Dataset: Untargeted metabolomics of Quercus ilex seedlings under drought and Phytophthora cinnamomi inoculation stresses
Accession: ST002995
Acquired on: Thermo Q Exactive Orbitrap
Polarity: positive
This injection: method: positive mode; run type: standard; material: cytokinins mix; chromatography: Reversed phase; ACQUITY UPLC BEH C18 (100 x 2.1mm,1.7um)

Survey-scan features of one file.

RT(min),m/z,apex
8.65,285.206,2.9e5
8.65,143.070,1.7e5
8.65,270.910,1.4e5
8.65,107.049,1.1e5
8.67,339.214,9.4e5
8.67,275.161,4.6e5
8.68,280.188,6.0e5
8.68,334.235,3.0e5
8.68,215.164,1.3e5
8.68,136.112,1.3e5
8.70,231.159,1.0e6
8.70,129.127,8.1e5
8.70,221.151,3.3e5
8.70,291.193,2.5e5
8.70,154.047,1.6e5
8.70,127.112,1.5e5
8.70,120.019,1.1e5
8.71,153.070,5.0e5
8.71,237.182,4.3e5
8.71,213.185,1.8e5
8.71,180.028,1.4e5
8.72,199.169,1.1e6
8.72,111.117,9.2e5
8.72,159.982,4.3e5
8.72,267.156,4.2e5
8.72,203.031,1.8e5
8.72,120.102,1.6e5
8.72,171.991,1.6e5
8.72,133.029,1.5e5
8.72,135.080,1.3e5
8.72,373.206,1.3e5
8.72,263.080,1.2e5
8.74,531.311,5.4e5
8.74,248.937,3.7e5
8.74,157.047,1.6e5
8.74,234.958,1.5e5
8.74,127.048,1.5e5
8.74,166.064,1.3e5
8.75,251.161,4.0e5
8.75,98.961,3.3e5
8.75,97.065,1.5e5
8.75,133.040,1.5e5
8.75,269.136,1.4e5
8.75,100.957,1.3e5
8.75,119.089,1.1e5
8.76,172.169,9.5e5
8.76,194.151,5.1e5
8.76,109.064,2.1e5
8.76,178.984,1.9e5
8.78,167.988,1.6e5
8.78,283.263,1.5e5
8.79,308.207,2.3e5
8.79,283.188,2.1e5
8.79,120.994,1.4e5
8.79,127.112,1.2e5
8.80,219.174,1.0e6
8.82,186.221,3.9e5
8.82,298.915,1.6e5
8.82,171.992,1.3e5
8.82,224.949,1.2e5
8.83,269.208,4.6e5
8.83,151.096,1.6e5
8.83,147.101,1.4e5
8.83,172.032,1.3e5
8.84,334.235,4.0e5
8.84,197.154,3.2e5
8.84,169.050,1.4e5
8.84,230.966,1.2e5
8.84,113.071,1.1e5
8.86,441.224,4.7e5
8.86,274.154,3.9e5
8.86,251.125,3.8e5
8.86,129.959,3.0e5
8.86,227.161,1.8e5
8.88,207.135,1.1e6
8.88,185.153,3.8e5
8.88,347.183,2.0e5
8.88,242.873,1.5e5
8.88,278.923,1.5e5
8.88,283.263,1.2e5
8.90,218.071,1.6e5
8.90,238.929,1.5e5
8.90,314.931,1.3e5
8.91,116.982,6.3e5
8.91,228.196,6.3e5
8.91,150.969,3.3e5
8.91,215.093,1.4e5
8.91,159.063,1.3e5
8.92,355.245,9.0e5
8.92,109.064,2.1e5
8.92,297.241,2.1e5
8.92,160.990,1.7e5
8.92,116.993,1.7e5
8.92,183.027,1.5e5
8.94,310.235,4.7e5
8.94,98.961,3.2e5
8.94,189.127,1.9e5
8.94,211.169,1.5e5
8.94,163.965,1.2e5
8.95,279.193,2.1e5
